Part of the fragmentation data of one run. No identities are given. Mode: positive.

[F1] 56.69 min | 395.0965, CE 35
HIGH: 146.9599 | MID: 147.9697, 291.0995, 377.1441, 378.2108 | LOW: 118.9421, 126.9330, 165.0483, 231.0638, 292.1999

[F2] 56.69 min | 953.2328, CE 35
HIGH: 519.2310, 528.3508, 653.3230, 704.5692, 739.5290, 831.8676, 875.0124, 881.0566, 924.5343, 934.3669, 935.3976, 936.8931 | MID: 717.4662, 908.2948

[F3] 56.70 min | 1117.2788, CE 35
HIGH: 618.2775, 619.4374, 871.6710, 891.9410, 941.1366, 979.6984, 999.4984, 1020.4890 | MID: 409.1032, 516.2582, 559.5787, 669.1348, 706.5142, 724.7546

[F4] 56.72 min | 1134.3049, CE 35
HIGH: 356.3021, 602.2606, 603.5125, 631.3654, 632.0903, 632.8563, 820.4639, 972.6910, 1090.3311 | MID: 385.1199, 958.3737, 1089.4404

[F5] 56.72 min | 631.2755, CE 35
HIGH: 587.2723, 613.2925 | MID: 464.2702 | LOW: 299.1798, 434.2876, 490.2458, 595.3629

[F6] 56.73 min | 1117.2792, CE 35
HIGH: 464.0739, 563.5210, 595.4398, 618.3909, 679.8893, 711.8130, 822.2725, 826.1796, 845.4392, 956.3392, 957.0071, 981.7306, 1074.5562, 1100.5802

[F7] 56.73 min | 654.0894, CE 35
HIGH: 271.0967, 272.0578, 273.1023, 520.4109, 521.1818, 607.9947 | MID: 444.0767, 477.3468, 519.2721, 522.1450, 567.0992, 589.8394, 609.3832, 635.3901

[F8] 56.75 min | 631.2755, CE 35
HIGH: 587.3021, 613.4175 | MID: 464.2804, 612.8065 | LOW: 299.2469, 434.3329, 490.3344, 595.2702

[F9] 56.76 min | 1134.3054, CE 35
HIGH: 580.6604, 631.1292, 632.2853, 748.3401, 756.1695, 917.6884, 951.3835, 953.8516, 971.4662, 1057.7375, 1101.0833, 1111.1016, 1116.6532 | MID: 873.4250

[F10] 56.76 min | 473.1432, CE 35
HIGH: 147.0291, 308.3333, 308.9785, 454.4166, 455.3894 | MID: 189.1809, 390.8979, 405.3563, 428.3527, 429.4279, 431.0568, 432.0984, 437.3482, 457.3185

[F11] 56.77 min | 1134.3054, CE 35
HIGH: 489.1226, 589.1305, 631.5602, 634.2295, 702.1428, 787.6282, 809.9435, 863.6315, 1005.2860, 1080.3906, 1091.5344, 1098.2048, 1116.6597, 1117.7861

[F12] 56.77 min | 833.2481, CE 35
HIGH: 271.0545, 519.1614 | MID: 433.1385, 585.2944 | LOW: 475.2579

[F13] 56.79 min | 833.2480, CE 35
HIGH: 271.0808, 519.1674 | MID: 433.1094 | LOW: 475.2007, 585.3868

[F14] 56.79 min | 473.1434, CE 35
HIGH: 147.0093, 308.9342, 454.2504, 455.2415 | MID: 225.1417, 427.5174, 429.3260, 445.2443 | LOW: 230.1976, 344.3274, 387.1895, 431.0182, 431.9947, 440.9096

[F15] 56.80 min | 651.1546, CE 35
HIGH: 271.0901, 519.1407 | MID: 565.2162 | LOW: 403.1792, 433.2271, 475.3111

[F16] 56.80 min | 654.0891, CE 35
HIGH: 271.1052, 272.0493, 273.1451, 520.1703, 521.1713, 608.0414, 609.4321, 635.2520 | MID: 444.2275, 519.1190, 522.2538, 567.0269, 590.1464, 636.6631

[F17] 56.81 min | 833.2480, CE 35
HIGH: 271.0939, 519.1745 | MID: 433.1472, 585.2523 | LOW: 475.1630, 520.1700

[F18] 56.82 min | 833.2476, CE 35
HIGH: 271.0871, 519.1676 | MID: 433.0840, 585.2592 | LOW: 272.1397, 475.2134, 520.2679, 815.3693

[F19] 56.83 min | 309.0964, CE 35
HIGH: 146.9576, 291.3201 | MID: 165.1081, 273.1253, 290.7075 | LOW: 179.1102

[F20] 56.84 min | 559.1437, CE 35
HIGH: 313.1689, 380.9330, 397.1458, 480.4454, 517.5002, 524.5298, 542.4940, 543.6183 | MID: 271.1864, 272.1462, 295.3181, 394.2783, 396.3478, 415.9404

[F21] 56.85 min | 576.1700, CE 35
HIGH: 395.0940, 465.1172, 558.3439 | MID: 198.8285, 309.1073, 396.2615, 429.1921, 446.7018, 447.3035, 466.1470, 506.5878, 541.5301, 559.4012 | LOW: 344.7850

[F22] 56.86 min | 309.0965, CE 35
HIGH: 146.9643, 291.1631 | MID: 165.0306 | LOW: 273.2492

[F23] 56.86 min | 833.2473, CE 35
HIGH: 271.0948, 272.0815, 519.2097, 520.1730 | MID: 433.1488, 434.1172, 521.2526, 586.2809 | LOW: 273.0984, 476.1768, 585.4092, 816.2674

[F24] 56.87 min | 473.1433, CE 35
HIGH: 147.0234, 309.0149, 310.1350, 337.3109, 429.2505, 432.2778, 455.4129, 456.2752, 457.0034, 464.6752 | MID: 425.6509, 430.4129, 439.1803, 442.2743

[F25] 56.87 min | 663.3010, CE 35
HIGH: 506.2269, 627.3588, 631.3031, 645.3660 | MID: 371.2229, 448.3517, 539.3098, 595.3132, 603.3922, 613.3150 | LOW: 357.0765, 508.2844, 630.3369, 644.5142

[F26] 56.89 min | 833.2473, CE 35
HIGH: 271.0749, 272.0550, 519.1544, 520.1571 | MID: 433.1183, 434.2463, 521.1792, 586.3001 | LOW: 476.2021, 585.3104, 748.2656, 816.1968

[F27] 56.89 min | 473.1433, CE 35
HIGH: 146.9723, 147.9984, 305.2998, 309.2880, 337.2267, 414.3046, 428.7460, 429.3913, 442.3018, 446.4061, 455.3358, 456.2442 | MID: 310.2643, 427.1879

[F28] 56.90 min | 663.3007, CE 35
HIGH: 506.2089, 627.3168, 631.3681, 645.3356 | MID: 448.2373, 595.2177, 613.1978 | LOW: 357.2192, 371.3350, 474.3362, 492.0377, 539.2737, 603.0937, 644.6033

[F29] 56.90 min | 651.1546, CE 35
HIGH: 271.1132, 519.1380 | MID: 272.1769, 433.1573, 520.1497, 565.1124 | LOW: 403.2477, 475.1548

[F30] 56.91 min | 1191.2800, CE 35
HIGH: 519.2832, 621.9639, 779.3127, 848.7882, 887.5691, 1009.5217, 1027.2885, 1172.7363, 1173.6365 | MID: 804.3770, 943.1084, 949.7317, 991.1040, 1040.1963

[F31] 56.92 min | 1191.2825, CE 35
HIGH: 519.1337, 561.1614, 697.9872, 779.2321, 845.1301, 881.0924, 907.5975, 949.4537, 991.7191, 1027.1747, 1032.8892, 1131.7198, 1172.8669 | MID: 1147.8047

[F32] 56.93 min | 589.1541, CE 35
HIGH: 271.0721, 545.4427, 570.2687, 571.3383 | MID: 301.3038, 323.1096, 424.2369, 425.2385, 435.4241, 436.1942, 465.2415, 466.3099, 552.3755, 553.2968

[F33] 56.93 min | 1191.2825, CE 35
HIGH: 519.1288, 1027.2019 | MID: 779.1091, 943.0764, 1009.1560 | LOW: 433.1210, 561.1452, 761.1260, 845.1510, 991.3196, 1026.5852

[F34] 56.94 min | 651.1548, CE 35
HIGH: 271.1024, 519.1875 | MID: 272.1824, 520.2580, 565.1620 | LOW: 433.1500, 475.1631

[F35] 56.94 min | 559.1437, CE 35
HIGH: 480.2385, 519.1310, 543.3325 | MID: 271.0209, 313.3671, 438.2043, 481.0208, 484.2305, 516.5996, 517.3762, 530.8683, 542.0600, 542.6723, 552.3101

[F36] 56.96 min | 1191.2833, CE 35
HIGH: 519.2326, 1027.1851 | MID: 779.2012, 845.1744, 943.1359, 1009.2241 | LOW: 433.0627, 475.2262, 597.1813, 761.3423, 827.2266, 881.1899, 991.2440, 1173.2876

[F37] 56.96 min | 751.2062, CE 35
HIGH: 301.1437, 549.1080 | MID: 258.0865, 286.0716, 463.2166, 503.2334, 665.2398 | LOW: 343.2027, 505.2737, 733.1830

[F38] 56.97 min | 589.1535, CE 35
HIGH: 570.5854, 571.4091 | MID: 271.1177, 423.2829, 435.2468, 453.3755, 465.4436, 466.2587, 491.5579, 544.5757, 545.3333, 552.8757, 553.6519, 579.5058

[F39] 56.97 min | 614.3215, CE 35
HIGH: 344.8223, 345.8804, 431.2050, 431.9357, 449.0795, 450.1252, 528.0923, 569.3516, 570.4123, 595.4057, 596.2488 | MID: 433.1912, 448.3183, 477.3206

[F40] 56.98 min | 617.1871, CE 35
HIGH: 573.4457, 598.3621, 599.2844 | MID: 315.1635, 530.2870, 555.4574, 569.3229, 572.3480, 581.3674, 585.5418, 600.2856 | LOW: 340.3837, 452.4937, 462.2506

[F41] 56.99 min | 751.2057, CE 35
HIGH: 301.1340, 549.1903 | MID: 258.1581, 286.1656, 463.1152, 665.1868 | LOW: 503.2268, 505.1517, 733.3582

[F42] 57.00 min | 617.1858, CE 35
HIGH: 573.2899, 598.3677, 599.3712 | MID: 271.1554, 315.2015, 345.1672, 450.3663, 469.1566, 534.1937, 555.3617, 569.3411, 571.5551, 581.3284, 584.2418

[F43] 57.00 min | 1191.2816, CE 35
HIGH: 519.1409, 520.1477, 1027.5001, 1028.3408 | MID: 433.1254, 597.3193, 762.0637, 779.0888, 780.2616, 845.5353, 1010.1052 | LOW: 434.1412, 846.4323, 944.4111

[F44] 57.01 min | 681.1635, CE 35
HIGH: 301.1000, 549.1745 | MID: 286.0523, 533.3109, 551.2810, 595.1799, 662.4130 | LOW: 258.0310, 302.0974, 463.1678, 505.1394, 552.3382, 605.3478, 663.3712

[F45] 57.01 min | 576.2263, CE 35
HIGH: 395.0822, 429.1750, 447.1776, 465.1273 | MID: 309.1454, 345.1486, 557.4106, 558.5317 | LOW: 217.0460, 325.0282, 327.1168, 359.0801, 428.4730, 541.2899

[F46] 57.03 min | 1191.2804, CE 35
HIGH: 519.1409, 520.2297, 1027.3010, 1028.2061 | MID: 433.0983, 744.2114, 779.2717, 780.2650, 846.1283, 944.1825, 1010.2430, 1174.2556 | LOW: 562.2687, 598.2716

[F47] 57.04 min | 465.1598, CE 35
HIGH: 327.0198, 345.1234, 429.2271, 447.2353 | MID: 177.0077, 198.9172, 217.0177, 222.9506, 283.1052, 302.1987, 303.1515, 309.0678, 315.1235, 446.1664

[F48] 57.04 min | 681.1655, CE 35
HIGH: 301.0889, 549.2625, 551.2542 | MID: 286.1403, 302.1381, 533.1794, 552.2133, 595.1082, 662.3026 | LOW: 258.0900, 387.2839, 463.1398, 605.3699, 663.2711

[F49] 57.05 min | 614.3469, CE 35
HIGH: 432.0574, 434.1055, 449.0920, 449.9282, 528.2167, 569.4771, 595.2603, 596.2739 | MID: 344.9906, 345.9880, 408.2775, 431.0745, 527.5693, 570.3889

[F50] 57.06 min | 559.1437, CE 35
HIGH: 379.1505, 425.2557, 459.4293, 483.5728, 484.5502, 504.2304, 521.5773, 522.4904, 523.4460, 540.5331, 541.3837, 549.7949 | MID: 396.2232, 515.2119

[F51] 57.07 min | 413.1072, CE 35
HIGH: 395.1313 | MID: 394.4314 | LOW: 146.9975, 377.1095

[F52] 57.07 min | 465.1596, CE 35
HIGH: 217.0640, 327.1694, 345.0640, 429.1155, 447.2220 | MID: 198.9903, 214.9784, 240.9496, 283.1624, 302.1697, 303.2509, 309.0833, 325.3109, 411.0117

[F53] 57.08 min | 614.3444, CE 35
HIGH: 430.9731, 431.8748, 434.3453, 448.9887, 449.9084, 528.2345, 569.4826, 570.3892, 595.3655, 596.1417 | MID: 346.0522, 364.0634, 432.9003, 433.6917

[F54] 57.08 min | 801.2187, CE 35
HIGH: 301.1789 | MID: 286.1937 | LOW: 258.1533, 639.3223, 783.4443

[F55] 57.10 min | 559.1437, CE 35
HIGH: 468.9911, 513.2894, 514.6924, 540.3500, 541.2843, 549.8065 | MID: 204.9500, 321.1141, 338.1098, 356.2371, 395.2881, 451.2265, 461.5422, 515.4423

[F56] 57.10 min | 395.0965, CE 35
HIGH: 146.9618 | MID: 291.1156, 377.1266 | LOW: 119.0285, 127.0092, 165.1321, 230.9654

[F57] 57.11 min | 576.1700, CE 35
HIGH: 395.1047, 429.2357, 447.2190, 465.0108 | MID: 217.0259, 324.9897, 345.1877, 394.4597, 428.4283, 482.2781, 557.3599, 558.3721 | LOW: 541.1757, 559.2906

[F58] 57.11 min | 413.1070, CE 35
HIGH: 395.1659 | LOW: 147.0270, 358.9125, 371.3965, 377.4186

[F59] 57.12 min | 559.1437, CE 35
HIGH: 477.7785, 495.3563, 497.3847, 515.2875, 529.3146, 541.2768, 542.2970, 550.8450 | MID: 397.4144, 410.3081, 470.5378, 498.7538, 513.3620, 524.5095

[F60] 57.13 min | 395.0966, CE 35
HIGH: 146.9435 | MID: 291.1003, 377.3454 | LOW: 118.9472, 127.0216, 165.0930, 231.1590, 376.7381

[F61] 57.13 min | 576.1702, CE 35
HIGH: 395.0511, 429.2250, 447.2648, 465.1457 | MID: 325.1388, 345.1364, 359.0869, 464.3933, 557.3891, 558.4672 | LOW: 216.9901, 255.1466, 326.9791, 482.3885

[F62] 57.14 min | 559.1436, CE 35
HIGH: 541.3818, 542.3088 | MID: 271.3263, 295.0483, 310.1041, 386.9095, 396.8692, 493.7316, 500.3869, 501.2033, 515.0114, 517.3766, 550.2224, 550.8990

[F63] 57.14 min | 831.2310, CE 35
HIGH: 271.0889, 519.2441 | MID: 313.1933, 433.0444, 518.6240, 583.3535, 813.3251 | LOW: 564.2147, 565.4894, 651.2643, 762.6972, 768.5154, 795.4429, 812.4313

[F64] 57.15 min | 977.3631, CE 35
HIGH: 349.3152, 519.1906, 727.7508, 729.2826, 787.6750, 796.5655, 958.5626, 959.3260 | MID: 271.3343, 337.0248, 644.4484, 761.2406, 799.9336, 804.3100

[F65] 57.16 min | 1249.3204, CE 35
HIGH: 585.3081, 761.2649, 769.8217, 1084.5273, 1116.4340, 1119.6428, 1158.6340, 1162.7800, 1215.8118, 1230.9485 | MID: 516.2167, 912.0638, 1007.6763, 1163.4954

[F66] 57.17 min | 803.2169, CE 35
HIGH: 301.1379, 302.1195, 337.1109, 355.0468, 517.1348, 785.3472 | MID: 287.1430, 303.1475, 325.1570, 469.4131, 641.5936, 716.3275, 759.6179, 784.2664

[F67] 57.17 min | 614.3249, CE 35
HIGH: 345.9721, 432.0042, 432.9930, 434.2237, 449.0199, 450.1085, 527.2867, 528.1948, 569.4471, 570.5128, 595.4188, 596.2630, 597.3232 | MID: 430.8006

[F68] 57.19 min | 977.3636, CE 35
HIGH: 519.2307, 520.1629, 729.1363, 865.0522, 958.8675, 959.7068 | MID: 319.0308, 438.7408, 475.3003, 543.5110, 798.7812, 845.2707, 922.2822, 941.3311

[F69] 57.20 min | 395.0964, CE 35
HIGH: 146.9802, 147.9225 | MID: 291.1023, 292.1527, 377.1942, 378.1720 | LOW: 118.9734, 126.9371, 165.0128, 231.0624

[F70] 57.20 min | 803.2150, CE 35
HIGH: 301.1513, 302.1768, 337.2608, 354.9505, 517.0559, 784.5042 | MID: 286.1723, 287.1352, 305.2138, 487.1392, 519.0054, 520.2067, 772.6713, 785.1679

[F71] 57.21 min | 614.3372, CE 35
HIGH: 432.0237, 448.9739, 450.0725, 528.1633, 569.4724, 570.4538, 595.3292, 596.2833, 597.3755 | MID: 345.1521, 365.3374, 430.6956, 527.2336, 577.9326

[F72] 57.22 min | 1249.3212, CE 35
HIGH: 642.2363, 877.3032, 880.6732, 1086.5554, 1163.5846, 1176.7266, 1204.9209

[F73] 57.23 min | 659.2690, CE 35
HIGH: 627.3458, 641.5507 | MID: 303.1828, 494.3289, 583.5582, 599.4085, 609.4682, 614.9081, 640.8740 | LOW: 301.2376, 393.0787, 573.4081, 582.4376, 615.6849

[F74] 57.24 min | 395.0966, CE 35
HIGH: 146.9667, 148.0820 | MID: 118.9475, 291.1027, 292.1802, 377.2298, 378.3133 | LOW: 126.9730, 164.9709

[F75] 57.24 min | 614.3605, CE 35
HIGH: 430.8738, 431.8010, 449.0027, 449.9636, 528.2916, 569.4202, 570.4198, 581.2985, 595.5479, 596.3460, 597.3564 | MID: 345.1031, 365.3629, 527.4102

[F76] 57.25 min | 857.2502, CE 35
HIGH: 271.1548, 519.1562, 573.1888, 838.6314, 839.2385 | MID: 313.1743, 520.1853, 591.4466, 608.3499, 609.2504, 771.1194, 795.1983, 812.6419, 821.2046

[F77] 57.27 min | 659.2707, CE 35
HIGH: 627.2737, 641.3196 | MID: 303.2239, 583.4825, 615.2023, 626.4239 | LOW: 213.1619, 243.2695, 393.2261, 476.2883, 570.6774, 597.3667, 599.3658, 623.0578

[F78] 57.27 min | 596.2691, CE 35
HIGH: 223.2125 | MID: 301.1519, 381.2368 | LOW: 181.0250, 193.1195, 195.0906, 208.1891, 302.1820, 320.8960, 420.0231, 463.4008, 577.4337, 578.3857

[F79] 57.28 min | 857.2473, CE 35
HIGH: 271.0607, 519.2362, 839.3337 | MID: 321.0745, 569.0895, 573.3107, 591.3023, 609.1039, 771.1820, 803.2970, 813.3212, 820.8321, 821.4575, 838.7261

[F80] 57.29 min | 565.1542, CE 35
HIGH: 271.1544, 433.1545 | LOW: 402.8030, 521.1856, 547.4056

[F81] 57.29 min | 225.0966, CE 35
HIGH: 183.8983, 207.0282, 209.0775 | MID: 147.1155, 163.0540, 165.0317, 179.1549, 182.1278, 183.0011, 189.0990, 196.1988, 197.1671, 208.0926, 210.2019

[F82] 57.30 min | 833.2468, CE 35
HIGH: 271.0667, 519.1675 | MID: 433.2081, 585.2133 | LOW: 475.2186, 815.4415

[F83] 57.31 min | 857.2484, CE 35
HIGH: 271.0458, 519.1492, 839.1946, 840.2659 | MID: 272.0420, 520.1608, 555.2172, 573.2114, 591.2706, 592.2492, 803.2462, 813.3345, 821.3101, 822.1660

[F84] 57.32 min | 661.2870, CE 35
HIGH: 271.0908, 617.3965, 629.3973, 642.5501, 643.2618 | MID: 499.3143, 537.9431, 611.4357, 616.7135, 619.8718, 624.4675, 625.3697, 628.4035, 633.4858

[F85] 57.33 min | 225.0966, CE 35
HIGH: 183.9470, 189.0632, 207.0876, 209.1829 | MID: 131.9335, 147.0992, 163.0694, 164.9937, 179.1680, 181.0155, 183.0140, 195.1531, 196.0505, 197.0981

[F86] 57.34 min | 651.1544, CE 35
HIGH: 271.1014, 519.1803 | LOW: 433.2077, 475.3126, 565.1672

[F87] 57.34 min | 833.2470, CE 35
HIGH: 271.0823, 519.1596 | MID: 433.0681, 585.3633 | LOW: 520.0773, 567.1548, 815.3483

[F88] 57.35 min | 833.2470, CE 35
HIGH: 271.0479, 519.1304, 520.1284 | MID: 272.1160, 433.1811, 585.2114 | LOW: 313.1503, 475.2105, 586.1906, 815.2041

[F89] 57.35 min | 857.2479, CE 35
HIGH: 271.1097, 519.1552, 839.2031, 840.2410 | MID: 272.0829, 313.2352, 520.2374, 569.1863, 573.0991, 591.1740, 592.2272, 609.2247, 813.2839, 821.2438

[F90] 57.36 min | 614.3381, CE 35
HIGH: 432.0039, 449.2878, 450.0059, 569.4442, 570.5209, 595.3802, 596.4172, 597.3460 | MID: 289.0886, 509.7910, 527.5452, 528.4023, 577.4578, 583.5279

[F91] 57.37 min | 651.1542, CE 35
HIGH: 271.0638, 519.1041 | MID: 433.0839, 565.2532 | LOW: 475.3179

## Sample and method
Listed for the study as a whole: Petroselinum crispum, blank sample
Acquired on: LTQ-FT (Thermo Fisher Scientific)
Sample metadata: organism: Petroselinum crispum; tissue: shoot; treatment: cultivation shelf grown; cultivar: Paramount
Project: LC-MS analysis of parsley
